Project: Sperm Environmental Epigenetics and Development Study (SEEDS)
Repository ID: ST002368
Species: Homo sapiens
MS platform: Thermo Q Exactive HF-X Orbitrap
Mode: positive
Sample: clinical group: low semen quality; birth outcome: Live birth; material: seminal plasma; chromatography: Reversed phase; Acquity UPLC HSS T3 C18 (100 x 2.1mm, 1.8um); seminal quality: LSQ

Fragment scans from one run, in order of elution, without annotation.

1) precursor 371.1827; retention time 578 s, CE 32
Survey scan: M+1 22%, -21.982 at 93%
strong (>30%): 371.183
weak (<5%): 92.789

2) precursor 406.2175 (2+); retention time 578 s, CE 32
strong (>30%): 406.223
medium (5-30%): 388.133 389.162 789.440
weak (<5%): 68.301 72.938 89.412 146.097 201.651 263.076 268.038 277.054 318.127 324.077 336.123 337.139 345.136 363.128 370.135 371.149 374.203 790.452 796.090

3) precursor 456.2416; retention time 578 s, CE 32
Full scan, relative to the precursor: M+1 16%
strong (>30%): 148.043 317.211 456.245
medium (5-30%): 58.917 81.071 118.104 119.087 132.013 143.087 205.125 245.154 286.860 299.201 420.219 438.237

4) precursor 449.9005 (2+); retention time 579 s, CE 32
strong (>30%): 145.709 291.811 298.204 302.795 307.800 319.800 390.190 405.871 411.907 419.854 449.895
medium (5-30%): 192.119

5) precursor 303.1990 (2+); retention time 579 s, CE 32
strong (>30%): 270.917 274.856 288.928
medium (5-30%): 127.123 218.889 257.128 271.048

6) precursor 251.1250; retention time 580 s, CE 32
strong (>30%): 188.968 206.981 236.991 251.127
medium (5-30%): 84.960 98.984 159.015 161.012 173.011 192.964 204.965 205.124 218.980 219.058 233.119
weak (<5%): 76.061 80.948 158.983 169.101 174.956 187.113

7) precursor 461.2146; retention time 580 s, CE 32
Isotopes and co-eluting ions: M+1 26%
strong (>30%): 443.205 461.212
medium (5-30%): 214.028 302.826 415.204

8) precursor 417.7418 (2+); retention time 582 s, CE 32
strong (>30%): 132.082 159.093 170.061 409.232 409.728 417.744
medium (5-30%): 81.663 84.070 110.071 110.399 112.127 144.336 166.388 373.207 395.236 430.489 446.301 648.394

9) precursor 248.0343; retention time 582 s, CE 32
strong (>30%): 84.961 90.948 146.973 159.065 161.052 185.910 185.995 201.936 203.921 205.935 216.009 219.948

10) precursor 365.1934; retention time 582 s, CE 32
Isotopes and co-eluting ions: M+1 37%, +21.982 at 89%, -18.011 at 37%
strong (>30%): 218.867 220.882 336.928
medium (5-30%): 84.080 138.056 247.001 287.822 318.919 319.239 333.078 335.024

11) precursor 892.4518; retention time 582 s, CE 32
strong (>30%): 84.044 84.081 86.097 110.071 120.081 129.103 305.136
medium (5-30%): 370.420 597.898

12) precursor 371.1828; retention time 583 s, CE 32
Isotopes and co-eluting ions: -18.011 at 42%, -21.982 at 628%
strong (>30%): 371.186
medium (5-30%): 195.135 301.146 304.949 322.952
weak (<5%): 157.043

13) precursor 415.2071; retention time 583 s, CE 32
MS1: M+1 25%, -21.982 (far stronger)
strong (>30%): 415.207
medium (5-30%): 397.198
weak (<5%): 191.146 291.691 302.818 353.170 371.182 377.192

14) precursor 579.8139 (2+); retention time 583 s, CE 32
strong (>30%): 86.096 579.813
medium (5-30%): 84.044 84.081 110.072 120.081 129.102 130.086 147.113 201.124 231.114 235.119 317.212 381.167 437.712 438.213 444.281 450.763 487.246
weak (<5%): 129.066 332.193 381.673 423.710 487.750 570.818 665.960 827.426 1030.521

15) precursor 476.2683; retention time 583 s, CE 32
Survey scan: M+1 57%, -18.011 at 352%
strong (>30%): 50.664 59.897 60.242 60.248 120.700 187.872 356.693

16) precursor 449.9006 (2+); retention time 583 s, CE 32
strong (>30%): 117.558 203.882 303.805 307.801 419.850
medium (5-30%): 69.377 129.689

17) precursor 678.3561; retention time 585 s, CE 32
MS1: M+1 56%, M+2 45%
strong (>30%): 72.080 84.044 84.081 86.096 110.071 120.080 129.101 415.011

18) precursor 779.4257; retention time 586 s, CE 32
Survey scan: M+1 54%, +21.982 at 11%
strong (>30%): 347.153 391.179 409.190
medium (5-30%): 329.142 355.158 373.169 427.200 779.426
weak (<5%): 311.131 337.146 761.417

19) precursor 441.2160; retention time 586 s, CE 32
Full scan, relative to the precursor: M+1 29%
strong (>30%): 391.179 409.190
medium (5-30%): 329.142 347.153 355.159 373.169 427.201
weak (<5%): 311.131 337.150

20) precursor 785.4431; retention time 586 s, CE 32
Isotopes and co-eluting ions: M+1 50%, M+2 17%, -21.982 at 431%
strong (>30%): 415.207

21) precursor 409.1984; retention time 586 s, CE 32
strong (>30%): 347.153 391.179
medium (5-30%): 311.131 329.142 337.149 355.158 373.168
weak (<5%): 165.023 167.038 209.048 221.086 229.091 285.113 365.153

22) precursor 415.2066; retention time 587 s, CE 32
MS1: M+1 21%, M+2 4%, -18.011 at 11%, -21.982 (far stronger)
strong (>30%): 415.207
weak (<5%): 353.170 397.198

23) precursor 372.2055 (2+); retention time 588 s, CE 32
strong (>30%): 347.154 391.180
medium (5-30%): 64.339 79.054 81.070 105.071 111.080 145.101 157.102 171.117 199.111 259.172 299.201 317.212 329.143 348.157 354.119 392.181 409.190 445.403
weak (<5%): 66.883

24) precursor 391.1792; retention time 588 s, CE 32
strong (>30%): 373.198
medium (5-30%): 149.023 329.150 347.154 355.164

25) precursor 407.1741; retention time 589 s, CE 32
strong (>30%): 389.154 407.170
medium (5-30%): 345.118 353.124 363.126 371.137
weak (<5%): 72.937 81.070 181.018 197.048 199.025 213.037 221.047 223.063 239.057 241.079 263.093 265.075 277.061 301.147 313.110 319.147 327.093 331.116 337.134 351.105 375.205 393.209

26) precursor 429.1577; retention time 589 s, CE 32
strong (>30%): 302.781 339.125 361.129 411.150 427.344

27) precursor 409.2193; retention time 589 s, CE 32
strong (>30%): 347.153 391.181
medium (5-30%): 311.133 329.144 337.142 355.161 373.165

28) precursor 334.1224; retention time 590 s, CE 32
strong (>30%): 85.029 298.187 316.195 334.127
medium (5-30%): 55.935 71.929 139.995 146.104 186.100 219.867 260.000 270.193 280.174 316.118

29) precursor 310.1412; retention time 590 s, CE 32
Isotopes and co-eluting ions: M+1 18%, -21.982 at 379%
strong (>30%): 310.140
medium (5-30%): 205.986 225.053 263.898 292.144
weak (<5%): 209.887 236.883 264.875 296.918

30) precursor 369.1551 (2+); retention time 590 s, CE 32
strong (>30%): 72.081 369.156
medium (5-30%): 84.044 147.117 161.132 203.068 204.071 289.162 313.638 319.619 366.062 638.225
weak (<5%): 86.097 102.054 109.100 120.973 215.960 247.607 261.117 283.023 315.197

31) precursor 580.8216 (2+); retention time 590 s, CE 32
strong (>30%): 580.822
medium (5-30%): 84.045 84.081 110.072 120.081 129.102 130.087 147.113 231.113 446.303 451.773
weak (<5%): 186.090 235.120 332.193 428.289 434.255 447.306 452.280 553.336 571.351 571.807 572.329 829.446 867.512 902.551 903.482 1014.532 1015.553

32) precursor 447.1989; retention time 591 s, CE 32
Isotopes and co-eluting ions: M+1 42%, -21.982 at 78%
strong (>30%): 447.199
medium (5-30%): 110.071 288.042 429.130

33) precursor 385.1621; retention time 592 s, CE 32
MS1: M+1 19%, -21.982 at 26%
strong (>30%): 385.161
weak (<5%): 86.096 110.070 367.151

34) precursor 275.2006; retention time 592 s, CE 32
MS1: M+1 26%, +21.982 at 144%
strong (>30%): 275.204
medium (5-30%): 79.054 81.070 83.086 84.960 91.054 93.070 95.086 105.070 117.069 119.086 121.101 131.086 133.101 145.102 147.117 159.117 161.098 161.133 171.115 229.075 257.194 260.901 261.041
weak (<5%): 163.112 190.897 220.883 242.931

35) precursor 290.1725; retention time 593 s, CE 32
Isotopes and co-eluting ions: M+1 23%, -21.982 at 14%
strong (>30%): 290.172
weak (<5%): 72.937 72.963 84.959 148.846 192.098 203.883 218.868 230.908 237.236 258.055 272.165

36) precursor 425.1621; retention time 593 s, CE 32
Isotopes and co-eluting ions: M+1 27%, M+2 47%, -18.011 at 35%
strong (>30%): 389.138 407.150
medium (5-30%): 185.011 279.056 333.113 349.096 353.122 363.121 371.129 425.156
weak (<5%): 265.072 315.110 327.108 345.124 362.080 381.133

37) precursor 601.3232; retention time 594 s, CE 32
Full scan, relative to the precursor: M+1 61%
strong (>30%): 110.072 601.322
medium (5-30%): 84.045 129.103 156.078 176.084 221.105 249.098 444.290 555.327 583.308

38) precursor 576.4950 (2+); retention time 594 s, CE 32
strong (>30%): 84.081 86.097 129.103 819.464 819.800
medium (5-30%): 84.044 111.378 194.767 300.162 333.269 489.017 558.368 938.981

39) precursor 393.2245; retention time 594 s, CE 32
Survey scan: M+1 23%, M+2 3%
strong (>30%): 393.224
medium (5-30%): 375.212

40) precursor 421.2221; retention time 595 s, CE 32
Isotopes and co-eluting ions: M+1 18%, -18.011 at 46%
strong (>30%): 297.181 315.201 319.133 339.194 357.205 389.166 403.219 407.172
medium (5-30%): 90.007 233.116 235.880

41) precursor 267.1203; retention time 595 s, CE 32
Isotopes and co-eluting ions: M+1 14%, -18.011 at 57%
strong (>30%): 78.969 84.960 222.993 232.211 235.133

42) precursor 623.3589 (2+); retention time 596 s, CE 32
strong (>30%): 201.124 444.287 623.360
medium (5-30%): 86.097 110.072 183.113 229.119 445.291 509.307 1017.587
weak (<5%): 87.056 88.039 129.103 141.103 158.094 186.091 201.164 202.130 426.278 457.274 565.842 585.358 614.355 614.837 719.445 832.529 903.568 1000.582

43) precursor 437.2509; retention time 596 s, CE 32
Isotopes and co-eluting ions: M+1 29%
strong (>30%): 437.253
weak (<5%): 391.191 401.225 406.148 419.129 419.238

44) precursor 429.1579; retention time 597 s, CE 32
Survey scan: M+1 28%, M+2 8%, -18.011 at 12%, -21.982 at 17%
strong (>30%): 397.149 409.132 411.149
medium (5-30%): 171.011 172.991 175.006 176.986 187.009 191.001 205.016 241.053 267.068 335.111 339.112 341.137 343.114 353.122 361.125 367.125 379.135 391.120 393.137 415.160 427.146 429.162
weak (<5%): 185.026 337.106 357.098

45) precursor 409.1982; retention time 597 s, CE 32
strong (>30%): 373.169 391.179
medium (5-30%): 223.064 225.080 241.075 249.079 267.091 285.103 303.160 321.182 329.138 347.152 355.158
weak (<5%): 56.965 153.022 207.070 243.091 293.106 311.130 337.140 345.175 363.181

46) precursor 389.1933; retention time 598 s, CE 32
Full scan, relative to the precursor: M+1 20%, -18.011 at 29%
strong (>30%): 345.113 371.117
medium (5-30%): 55.935 71.929 72.937 90.947 121.101 128.964 213.038 261.054 269.041 277.054 278.053 295.057 308.065 309.075 315.098 319.130 327.102 334.080 341.117 346.118 351.105 353.118 357.194 361.139 369.109 387.130

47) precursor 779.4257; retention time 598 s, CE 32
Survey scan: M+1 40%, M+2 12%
strong (>30%): 409.190
medium (5-30%): 373.168 391.179
weak (<5%): 267.091 347.151 355.159

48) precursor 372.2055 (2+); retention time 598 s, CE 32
strong (>30%): 391.179
medium (5-30%): 95.086 121.101 299.199 317.211 392.180 409.189
weak (<5%): 67.054 81.070 93.070 107.086 109.101 119.086 135.118 145.101 159.116 171.116 201.128 263.200 273.187 281.188 300.208 321.174 335.218 347.153 354.193 374.172 391.295

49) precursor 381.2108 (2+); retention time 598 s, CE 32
strong (>30%): 391.179 409.192
medium (5-30%): 95.085 121.102 177.057 299.199 317.209 373.168 379.191 392.182 410.189
weak (<5%): 67.055 81.070 93.070 109.101 145.102 147.117 159.117 183.117 201.128 263.198 273.185 275.203 281.195 300.204 335.225 354.189 363.179

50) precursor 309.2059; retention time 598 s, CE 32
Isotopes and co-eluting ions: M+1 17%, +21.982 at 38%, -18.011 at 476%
strong (>30%): 273.185 291.196
medium (5-30%): 81.070 91.054 93.070 95.086 105.070 117.069 119.086 121.102 131.085 133.101 145.102 147.117 157.102 161.096 175.112 193.123 207.138 208.884 227.181 231.176 233.154 235.134 245.189 255.173 263.198 277.050

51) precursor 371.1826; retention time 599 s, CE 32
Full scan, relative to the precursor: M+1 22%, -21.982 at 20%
strong (>30%): 371.184
weak (<5%): 353.179
